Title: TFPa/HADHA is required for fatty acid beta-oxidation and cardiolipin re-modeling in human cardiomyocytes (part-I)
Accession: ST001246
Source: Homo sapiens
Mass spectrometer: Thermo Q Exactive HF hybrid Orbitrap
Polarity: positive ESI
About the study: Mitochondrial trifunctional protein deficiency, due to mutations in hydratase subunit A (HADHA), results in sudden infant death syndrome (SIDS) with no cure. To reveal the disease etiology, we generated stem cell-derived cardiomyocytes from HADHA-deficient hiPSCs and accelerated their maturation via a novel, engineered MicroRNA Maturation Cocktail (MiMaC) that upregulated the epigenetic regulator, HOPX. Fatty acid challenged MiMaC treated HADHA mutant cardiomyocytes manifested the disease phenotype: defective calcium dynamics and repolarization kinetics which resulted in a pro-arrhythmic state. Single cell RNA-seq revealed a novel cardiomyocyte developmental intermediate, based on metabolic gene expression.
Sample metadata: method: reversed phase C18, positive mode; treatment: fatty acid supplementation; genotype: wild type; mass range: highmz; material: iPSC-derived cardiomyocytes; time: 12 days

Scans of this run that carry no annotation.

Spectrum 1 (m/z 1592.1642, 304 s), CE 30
60-100%: 184.0734
5-25%: 86.0964	124.9996	784.5822	808.5842
0-5%: 146.9818	304.1977	807.5673

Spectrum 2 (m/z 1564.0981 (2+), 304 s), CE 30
60-100%: 184.0735
25-60%: 86.0962	788.5377	806.5690
5-25%: 146.9817	304.1988	623.4977	710.3691	710.4941	729.4828	747.4817	766.5630	784.5778	789.5544	807.5615	810.5005	1205.0394
0-5%: 374.3028

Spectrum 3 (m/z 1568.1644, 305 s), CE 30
60-100%: 184.0735
5-25%: 86.0965	125.0001	784.5855	1568.1663

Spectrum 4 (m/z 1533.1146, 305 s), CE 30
60-100%: 184.0734
5-25%: 86.0965	124.9999	185.0769	625.5186	626.5226	766.5745	767.5770
0-5%: 339.2896

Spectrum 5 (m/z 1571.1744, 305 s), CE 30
60-100%: 184.0735
5-25%: 86.0965	124.9998	185.0770	785.5934	786.5986	1571.1650
0-5%: 71.0731	104.1071	186.0776	304.1982	784.5823	787.5854

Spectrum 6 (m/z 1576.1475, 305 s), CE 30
60-100%: 184.0735
5-25%: 86.0966	125.0000	766.5723	788.5515	810.4708
0-5%: 146.9819	185.0768	304.2233	729.4816	784.5779	809.5848	810.6229

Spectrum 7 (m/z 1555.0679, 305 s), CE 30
60-100%: 146.9819	184.0735	788.5428	789.5479
25-60%: 86.0965	120.9663	164.0082	647.5004	729.4825	730.4888
5-25%: 185.0772	605.4846	606.4946	625.5204	626.5239	648.5026	745.4754	806.5706

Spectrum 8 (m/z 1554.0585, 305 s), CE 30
60-100%: 184.0735	788.5436
25-60%: 86.0965	729.4839
5-25%: 120.9662	125.0003	146.9819	164.0082	185.0771	186.0786	605.4930	625.5176	647.5028	745.4761	786.5947	806.5745
0-5%: 304.2220	785.5836

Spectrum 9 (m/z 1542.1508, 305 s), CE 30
60-100%: 184.0735
5-25%: 86.0965	125.0002	758.5712	784.5861	1542.1477
0-5%: 304.2273

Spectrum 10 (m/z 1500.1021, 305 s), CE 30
60-100%: 184.0735
25-60%: 784.5861
5-25%: 86.0964
0-5%: 124.9997	304.2067

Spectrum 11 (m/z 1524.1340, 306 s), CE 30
60-100%: 184.0734
5-25%: 86.0965	758.5704	766.5726
0-5%: 124.9998	304.2259	808.5713	1524.1254

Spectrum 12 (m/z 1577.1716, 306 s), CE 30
60-100%: 184.0735
5-25%: 86.0966	125.0000	185.0771
0-5%: 146.9819	304.1926	766.5702	767.5745	784.5858	785.5848	788.5477	789.5488	792.5862	811.4933	1577.1655

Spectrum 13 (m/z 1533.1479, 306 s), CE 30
60-100%: 184.0733
5-25%: 86.0964	124.9999	185.0768	766.5740	767.5773
0-5%: 625.5188	626.5223	1533.1449

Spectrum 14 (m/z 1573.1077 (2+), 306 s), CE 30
60-100%: 146.9819	806.5678	807.5703
25-60%: 86.0966	184.0735	623.5007	624.5043	747.4913	748.4972	788.5548	1573.1310
5-25%: 304.2208	601.5149	729.4827	730.4785	789.5601
0-5%: 185.0762	602.5229

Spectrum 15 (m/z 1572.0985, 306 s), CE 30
60-100%: 146.9818	184.0734	806.5671
25-60%: 86.0965	623.5013	747.4960
5-25%: 95.0856	124.9999	185.0767	186.0779	304.2171	601.5196	605.4886	729.4841	786.5788	788.5568
0-5%: 81.0698	787.5810

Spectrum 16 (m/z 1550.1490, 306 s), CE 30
60-100%: 184.0735
5-25%: 86.0965	124.9999	766.5750	784.5859
0-5%: 1550.1521

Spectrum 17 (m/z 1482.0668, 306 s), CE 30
60-100%: 184.0735
5-25%: 86.0967	304.2100	339.2896	575.5039	625.5184	766.5715
0-5%: 81.0696	95.0854	125.0001

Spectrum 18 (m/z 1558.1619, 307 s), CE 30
60-100%: 184.0735
5-25%: 86.0965	124.9998	766.5753	792.5938
0-5%: 304.2104	651.5278

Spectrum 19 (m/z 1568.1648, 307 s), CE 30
60-100%: 184.0735
5-25%: 86.0965	124.9999	784.5849
0-5%: 1568.1611

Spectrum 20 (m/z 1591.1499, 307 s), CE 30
60-100%: 86.0967	146.9817	623.5038	806.5697	807.5691
25-60%: 184.0739	624.5026
5-25%: 100.6767	106.5862	148.9101	215.2875	304.1899	304.2321	528.3428	712.6866	747.4880	748.4920	1591.1628

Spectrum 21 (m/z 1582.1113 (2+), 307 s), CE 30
60-100%: 184.0735
25-60%: 626.5211
5-25%: 86.0965	146.9817	304.2255	441.4120	562.2353	625.5187	627.5320	767.5609	788.5543	806.5588	1566.5059
0-5%: 88.1838	204.7231	259.1867	340.2922	648.0327

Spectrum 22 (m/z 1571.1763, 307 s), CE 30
60-100%: 184.0734
5-25%: 86.0964	124.9999	185.0769	304.1985	784.5820	785.5884	786.5955	787.5882	1571.1753
0-5%: 186.0770

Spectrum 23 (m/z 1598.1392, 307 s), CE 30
60-100%: 184.0735
5-25%: 86.0965	146.9821	784.5855	806.5657
0-5%: 125.0004	304.1901	341.0494	377.6794	623.5014	747.4910	814.5524	1197.9960

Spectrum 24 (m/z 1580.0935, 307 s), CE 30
60-100%: 184.0735
25-60%: 625.5192
5-25%: 86.0967	146.9817	304.2078	339.2906	601.5182	766.5633
0-5%: 73.6748	95.0851	125.0005	156.8300	185.0773	418.5692	629.5487	713.1853	788.5446	814.5767

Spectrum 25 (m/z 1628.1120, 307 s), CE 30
60-100%: 629.5518
5-25%: 109.1018	184.0738	304.1962	814.5686
0-5%: 79.0542	81.0698	85.1010	91.0542	95.0855	120.1368	146.9815	291.8490	304.2328	406.6665	710.4557	755.5054	756.0955

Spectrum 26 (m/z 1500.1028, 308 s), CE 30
60-100%: 184.0735
5-25%: 86.0964	304.1983	784.5837
0-5%: 79.4337	125.0002	147.8282	153.3658	220.8339	712.2935

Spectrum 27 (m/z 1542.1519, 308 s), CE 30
60-100%: 184.0734
5-25%: 86.0966	304.2096	784.5799
0-5%: 88.3711	124.9999	206.3988	302.5721	304.2448	531.4151	712.5787	758.5679	1074.3276	1323.0127	1542.1372

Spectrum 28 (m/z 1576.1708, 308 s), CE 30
60-100%: 184.0735
5-25%: 86.0965	125.0000	784.5840	792.5904	1576.1589
0-5%: 766.5710	810.5995

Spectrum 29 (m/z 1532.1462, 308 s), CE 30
60-100%: 184.0734
5-25%: 86.0965	125.0003	304.2033	766.5707
0-5%: 576.5081	1532.1240

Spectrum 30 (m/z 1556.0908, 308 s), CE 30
60-100%: 601.5185
25-60%: 184.0736
5-25%: 81.0698	95.0857	146.9821	304.2230	814.5726
0-5%: 75.3169	83.0856	109.1012	110.5536	181.6394	209.1398	302.2871	438.5584	552.5482	673.6446	742.5323
